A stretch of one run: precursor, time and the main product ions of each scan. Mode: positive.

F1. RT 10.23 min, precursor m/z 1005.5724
> 937.5866,999
> 938.5873,534
> 939.5869,127
> 940.5977,43

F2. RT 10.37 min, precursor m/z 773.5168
> 184.0739,398
> 495.2997,104
> 519.3016,61
> 521.3077,55
> 769.4676,83
> 770.4778,218
> 771.4469,80
> 771.4998,162
> 773.5150,999

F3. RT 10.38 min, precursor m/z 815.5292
> 216.9259,47
> 226.9512,36
> 377.2679,79
> 745.4726,202
> 746.4813,34
> 812.4842,53
> 813.5193,33
> 815.5276,999

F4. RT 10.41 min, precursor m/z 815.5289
> 377.2679,87
> 745.4727,125
> 746.4788,67
> 815.5278,999

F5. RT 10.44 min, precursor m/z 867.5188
> 519.2900,57
> 521.3113,55
> 799.5325,999
> 800.5371,657
> 801.5362,130

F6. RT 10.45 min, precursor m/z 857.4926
> 519.2924,44
> 521.3040,45
> 799.5320,999
> 800.5366,578
> 801.5372,124

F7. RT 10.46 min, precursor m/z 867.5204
> 519.2938,89
> 521.3097,65
> 799.5313,999
> 800.5366,579
> 801.5393,165

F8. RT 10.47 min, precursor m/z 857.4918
> 519.2999,53
> 521.3116,63
> 799.5327,999
> 800.5364,541
> 801.5337,104

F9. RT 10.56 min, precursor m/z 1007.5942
> 939.6010,999
> 940.6023,543
> 941.6154,162
> 942.5984,47

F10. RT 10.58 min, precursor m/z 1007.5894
> 939.6028,999
> 940.6016,519
> 941.6060,160

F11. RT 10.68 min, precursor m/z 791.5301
> 216.9222,24
> 226.9556,25
> 377.2660,85
> 791.5267,999

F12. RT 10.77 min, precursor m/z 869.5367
> 521.3073,69
> 801.5488,999
> 802.5535,562
> 803.5562,151

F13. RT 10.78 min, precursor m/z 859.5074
> 521.3035,62
> 801.5471,999
> 802.5507,557
> 803.5506,107
> 804.5582,44

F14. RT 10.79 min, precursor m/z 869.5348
> 521.3059,99
> 801.5493,999
> 802.5521,577
> 803.5522,158

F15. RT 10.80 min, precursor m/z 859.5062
> 801.5485,999
> 802.5501,518
> 803.5615,121

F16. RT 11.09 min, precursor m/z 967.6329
> 683.3525,62
> 684.3369,21
> 745.4746,21
> 777.5400,22
> 778.5521,20
> 779.5756,20
> 967.6345,999

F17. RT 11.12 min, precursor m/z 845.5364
> 216.9242,65
> 497.3135,45
> 521.3090,46
> 777.5464,999
> 778.5512,654
> 779.5517,172

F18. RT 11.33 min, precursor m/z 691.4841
> 148.9979,838
> 158.9644,81
> 216.9226,84
> 218.9188,37
> 226.9510,72
> 284.1141,71
> 295.9010,55
> 317.8783,114
> 565.4718,46
> 583.4843,98
> 691.4820,999

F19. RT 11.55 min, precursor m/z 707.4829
> 359.2522,44
> 639.4972,999
> 640.4982,633
> 641.5125,129

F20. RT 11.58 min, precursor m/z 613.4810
> 158.9679,48
> 195.9706,44
> 226.9523,73
> 335.2653,63
> 611.4191,61
> 613.4813,999

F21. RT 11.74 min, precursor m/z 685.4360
> 685.4355,999

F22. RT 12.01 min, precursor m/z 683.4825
> 195.9722,42
> 359.2574,62
> 559.5118,41
> 615.4968,999
> 616.4989,528
> 617.5073,72

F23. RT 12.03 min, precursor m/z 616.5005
> 216.9207,68
> 314.2769,94
> 317.8792,68
> 393.9640,67
> 477.9969,94
> 540.0070,95
> 558.0226,104
> 559.5165,105
> 560.5264,86
> 616.4979,999

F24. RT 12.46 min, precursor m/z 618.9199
> 90.9794,164
> 152.9664,130
> 195.9697,121
> 331.9514,240
> 351.9655,150
> 368.9458,155
> 393.9729,179
> 413.9779,205
> 415.9767,141
> 455.9835,313
> 476.0020,182
> 477.9942,452
> 540.0078,999
> 558.0186,355
> 615.5755,476
> 616.5895,272

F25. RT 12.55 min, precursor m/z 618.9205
> 351.9636,115
> 368.9455,130
> 393.9674,247
> 415.9774,163
> 475.9981,209
> 477.9901,450
> 540.0037,999
> 541.0057,132
> 558.0176,265
> 615.5886,183
> 616.5821,218

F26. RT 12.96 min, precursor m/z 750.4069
> 709.3793,999
> 710.3823,502
> 711.3815,423
> 712.3831,142
> 713.3911,44

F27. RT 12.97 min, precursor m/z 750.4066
> 709.3786,999
> 710.3825,537
> 711.3809,440
> 712.3835,208

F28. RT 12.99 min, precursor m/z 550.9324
> 119.0879,677
> 145.1019,999
> 159.1180,533
> 175.1588,559
> 177.1661,782

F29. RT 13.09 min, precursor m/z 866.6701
> 200.9502,53
> 226.9540,108
> 583.2519,133
> 607.2529,67
> 641.5126,63
> 863.4902,999
> 863.6777,180
> 864.4990,412
> 864.6951,98
> 866.6702,554

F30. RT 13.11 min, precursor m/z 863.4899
> 158.9662,44
> 200.9499,49
> 216.9242,57
> 226.9533,91
> 388.8495,37
> 583.2568,64
> 607.2490,61
> 609.2374,43
> 761.4113,37
> 792.4921,45
> 861.4694,287
> 863.4911,999

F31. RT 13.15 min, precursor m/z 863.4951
> 158.9658,63
> 200.9533,120
> 216.9233,58
> 218.9201,65
> 226.9527,177
> 388.8463,49
> 583.2529,153
> 584.2600,56
> 592.8106,48
> 605.2378,105
> 607.2493,105
> 861.4744,530
> 863.4907,999

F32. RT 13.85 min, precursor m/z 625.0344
> 477.9902,45
> 540.0063,113
> 558.0163,46
> 622.0289,999
> 623.0317,176

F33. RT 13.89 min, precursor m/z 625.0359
> 477.9898,49
> 540.0061,118
> 558.0168,43
> 622.0292,999
> 623.0323,183

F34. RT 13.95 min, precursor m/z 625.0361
> 477.9899,48
> 540.0063,117
> 558.0173,43
> 622.0289,999
> 623.0320,188

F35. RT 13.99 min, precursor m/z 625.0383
> 477.9903,50
> 540.0061,124
> 558.0161,46
> 622.0289,999
> 623.0316,182

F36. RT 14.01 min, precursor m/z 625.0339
> 477.9889,45
> 540.0056,112
> 558.0167,41
> 622.0288,999
> 623.0320,185

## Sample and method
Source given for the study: food metagenome
Acquired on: maXis
Sample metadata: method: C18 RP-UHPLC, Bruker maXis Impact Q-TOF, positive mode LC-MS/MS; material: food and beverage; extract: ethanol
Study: Global Foodomics dataset 3500
MassIVE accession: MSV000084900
